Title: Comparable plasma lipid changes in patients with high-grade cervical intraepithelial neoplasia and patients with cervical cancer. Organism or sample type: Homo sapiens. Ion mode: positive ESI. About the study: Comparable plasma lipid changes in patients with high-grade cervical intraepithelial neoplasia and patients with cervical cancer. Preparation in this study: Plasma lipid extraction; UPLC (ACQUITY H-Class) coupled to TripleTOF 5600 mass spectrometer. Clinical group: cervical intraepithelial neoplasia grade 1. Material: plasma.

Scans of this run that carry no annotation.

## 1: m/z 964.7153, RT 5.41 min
strong (>30%): 964.714
medium (5-30%): 450.808 618.636 683.538 715.652 737.707 828.037 833.212 840.779 842.890 843.439 858.694 859.257 862.068 891.115 902.832 902.908

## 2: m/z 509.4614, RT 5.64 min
strong (>30%): 509.461 492.439
medium (5-30%): 492.417 492.433 59.063

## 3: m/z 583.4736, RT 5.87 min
strong (>30%): 583.481 583.474 583.467
medium (5-30%): 59.061 539.884

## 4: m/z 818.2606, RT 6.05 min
strong (>30%): 818.263
medium (5-30%): 59.067

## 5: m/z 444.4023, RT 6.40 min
strong (>30%): 427.376 427.370 444.399 427.385 185.120 444.408
medium (5-30%): 427.356 427.364 297.243 185.112 185.109 315.244

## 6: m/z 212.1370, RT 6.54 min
strong (>30%): 212.140 212.136 195.121
medium (5-30%): 170.086 195.125 127.085 195.113 84.083 133.091 153.103 156.088 170.097 170.118 170.131

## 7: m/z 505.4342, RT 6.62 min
strong (>30%): 505.439 505.430 447.375 447.390 447.399
medium (5-30%): 59.063 165.093 429.387 496.865 446.017

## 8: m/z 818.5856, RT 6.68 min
strong (>30%): 818.579 818.587 818.595
medium (5-30%): 800.557 800.585 800.597

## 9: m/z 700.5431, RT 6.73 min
strong (>30%): 700.539 700.550
weak (<5%): 59.059

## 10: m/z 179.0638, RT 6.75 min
strong (>30%): 179.065 120.982 92.057
medium (5-30%): 72.045 119.044 119.052 120.977

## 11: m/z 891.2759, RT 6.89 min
strong (>30%): 891.266 891.279
medium (5-30%): 59.070 778.516
weak (<5%): 59.060

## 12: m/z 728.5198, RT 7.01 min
strong (>30%): 728.522 728.510
weak (<5%): 133.078

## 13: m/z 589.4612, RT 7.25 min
strong (>30%): 589.468 589.461
medium (5-30%): 59.061 59.065
weak (<5%): 501.923 502.303 529.843 531.275 531.418 536.724 537.300

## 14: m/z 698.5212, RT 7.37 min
strong (>30%): 698.525 698.517
medium (5-30%): 207.035 400.884 610.831 636.756 636.906 638.144 638.315 638.854 638.901 639.462

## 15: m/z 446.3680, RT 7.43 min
strong (>30%): 446.370 446.361
medium (5-30%): 428.371 290.287 405.247 430.092
weak (<5%): 429.380 440.299 443.837 444.474

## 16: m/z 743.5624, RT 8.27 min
strong (>30%): 743.563 571.556 571.543 743.555 571.536 743.571 571.526
medium (5-30%): 571.580 570.557 571.441

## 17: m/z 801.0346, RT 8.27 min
strong (>30%): 801.528 801.032 801.024 801.012 801.040 801.056 800.601 801.512
medium (5-30%): 800.609 800.617 800.625

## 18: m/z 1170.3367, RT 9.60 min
strong (>30%): 1170.333 1170.323 1170.352 1170.342
medium (5-30%): 784.562 784.574 784.542 784.602 842.622 1167.130

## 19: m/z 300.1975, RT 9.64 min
strong (>30%): 283.173 300.198 283.178 283.166 300.193
medium (5-30%): 283.159 133.086 177.104
weak (<5%): 58.078

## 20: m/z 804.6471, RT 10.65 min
strong (>30%): 746.598 746.586 804.647 804.655 804.639 746.579 746.613 746.571 746.563

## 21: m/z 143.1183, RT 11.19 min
strong (>30%): 143.117 143.120 101.105
medium (5-30%): 84.080 84.085 101.009 83.002 55.058

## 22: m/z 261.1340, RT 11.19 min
strong (>30%): 261.136
medium (5-30%): 200.973
weak (<5%): 114.072 127.984 149.026 149.130 151.055 151.102 157.032 178.031 188.153 200.955 201.069 205.106 219.134 226.165 227.179

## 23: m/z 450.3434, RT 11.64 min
strong (>30%): 450.348 450.339 59.064
medium (5-30%): 60.064 59.073
weak (<5%): 60.072

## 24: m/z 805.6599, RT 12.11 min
strong (>30%): 747.587 805.654 747.614 805.666 747.606 747.595 747.622 747.576
medium (5-30%): 747.637 747.564

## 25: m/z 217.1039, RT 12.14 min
strong (>30%): 217.103 158.006 158.015
medium (5-30%): 158.023 199.172 98.974 129.129 158.002 173.087

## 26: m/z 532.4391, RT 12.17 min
strong (>30%): 515.408 532.444 515.414 515.424 532.438 515.395 329.215 329.220
medium (5-30%): 143.013 491.372

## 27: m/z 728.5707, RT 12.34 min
strong (>30%): 728.573
medium (5-30%): 390.271
weak (<5%): 121.100 587.519 640.891

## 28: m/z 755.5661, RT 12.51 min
strong (>30%): 755.566
medium (5-30%): 614.545

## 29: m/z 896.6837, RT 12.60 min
strong (>30%): 896.675 896.687 838.626 838.638
medium (5-30%): 838.601 838.610 838.663 840.640

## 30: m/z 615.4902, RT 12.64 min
strong (>30%): 615.492
medium (5-30%): 606.972
weak (<5%): 59.063

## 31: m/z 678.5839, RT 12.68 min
strong (>30%): 678.585 678.578
medium (5-30%): 59.061 59.067 339.281 399.886 493.263 519.851 537.504 549.841 573.057

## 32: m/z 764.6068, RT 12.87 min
strong (>30%): 764.598 764.618 764.606
medium (5-30%): 184.070
weak (<5%): 184.097 186.069 466.892 486.302

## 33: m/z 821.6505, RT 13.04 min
strong (>30%): 821.653 763.599 763.588 763.615 763.623
medium (5-30%): 763.631 763.556 810.598

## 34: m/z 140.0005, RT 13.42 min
strong (>30%): 98.977 98.972 140.001
medium (5-30%): 98.984 98.055 54.987 58.067 58.073 98.073 99.090

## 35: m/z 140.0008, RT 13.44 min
strong (>30%): 98.977 140.003
medium (5-30%): 140.000
weak (<5%): 97.961 54.988 54.992

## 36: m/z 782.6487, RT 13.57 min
strong (>30%): 782.642 782.658 764.648 764.624
medium (5-30%): 764.605 602.591 620.571

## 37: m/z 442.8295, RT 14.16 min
strong (>30%): 442.829 413.312 413.306 413.298 442.835
medium (5-30%): 413.812

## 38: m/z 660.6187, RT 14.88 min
strong (>30%): 660.619
medium (5-30%): 643.590

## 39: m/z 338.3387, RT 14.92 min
strong (>30%): 59.064
medium (5-30%): 59.076 60.066 60.088

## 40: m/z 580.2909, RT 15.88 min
strong (>30%): 302.142 580.296 580.282 301.138 302.147 301.143 302.154 301.151
medium (5-30%): 301.129 302.135

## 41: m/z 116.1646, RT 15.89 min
strong (>30%): 74.099
medium (5-30%): 72.082

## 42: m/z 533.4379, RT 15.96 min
strong (>30%): 516.413 516.423 533.440 516.401 533.433 516.429
medium (5-30%): 143.013 330.221 330.231 516.375 329.213

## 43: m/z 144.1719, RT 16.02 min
strong (>30%): 144.171
medium (5-30%): 60.044 60.053 102.089 102.096 59.064

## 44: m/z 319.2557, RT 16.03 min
strong (>30%): 319.260 319.252 319.270 319.179 319.277
medium (5-30%): 319.108 319.174 319.202 319.247 319.113 319.129 319.222 319.141 319.146 319.033 319.065

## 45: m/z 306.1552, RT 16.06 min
strong (>30%): 306.156 306.151
medium (5-30%): 289.273
weak (<5%): 57.059 289.268

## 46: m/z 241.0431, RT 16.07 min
strong (>30%): 181.025 181.021 241.041 181.017 139.998
medium (5-30%): 139.995 180.981 182.994 163.996 182.988 122.970 181.973

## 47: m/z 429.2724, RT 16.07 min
strong (>30%): 429.279 429.270
medium (5-30%): 59.061 59.069 388.232

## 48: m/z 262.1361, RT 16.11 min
strong (>30%): 262.136
medium (5-30%): 177.049
weak (<5%): 74.104 103.057 115.019 172.123 177.015 180.087 184.091 195.123 203.036 203.903 203.986 209.082 209.188 220.096 221.013 227.927

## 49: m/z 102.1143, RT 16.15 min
strong (>30%): 60.048 60.084 74.099
medium (5-30%): 58.069 72.081

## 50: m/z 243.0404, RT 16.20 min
strong (>30%): 183.019 243.041 183.025 183.028
medium (5-30%): 184.985 124.972 141.994 142.001 165.996 187.150 113.061 165.993

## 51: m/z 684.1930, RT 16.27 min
strong (>30%): 684.199 684.188
medium (5-30%): 429.083

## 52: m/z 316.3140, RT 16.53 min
strong (>30%): 316.316 316.311 299.293 299.283
medium (5-30%): 299.300 187.032 256.964

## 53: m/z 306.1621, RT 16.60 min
strong (>30%): 306.159 306.164
medium (5-30%): 132.136
weak (<5%): 59.067 80.943 173.032 204.121

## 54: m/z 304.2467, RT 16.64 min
strong (>30%): 287.222 199.172 199.168 113.058 199.164 304.246 113.061 287.215 287.227 287.151

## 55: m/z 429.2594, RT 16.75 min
strong (>30%): 429.262
medium (5-30%): 59.064 371.167

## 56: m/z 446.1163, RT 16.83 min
strong (>30%): 59.065 59.060 301.139 429.198

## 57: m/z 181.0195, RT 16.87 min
strong (>30%): 139.995 122.973 163.997 122.970 140.000

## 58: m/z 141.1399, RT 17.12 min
strong (>30%): 141.137 141.141
medium (5-30%): 84.082 55.022 57.072 58.072 59.071 82.027 84.078 95.051 95.087 97.062

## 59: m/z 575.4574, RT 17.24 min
strong (>30%): 575.458
medium (5-30%): 59.064

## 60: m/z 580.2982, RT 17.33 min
strong (>30%): 301.139 302.140 580.298 301.132 301.149 301.144 302.150
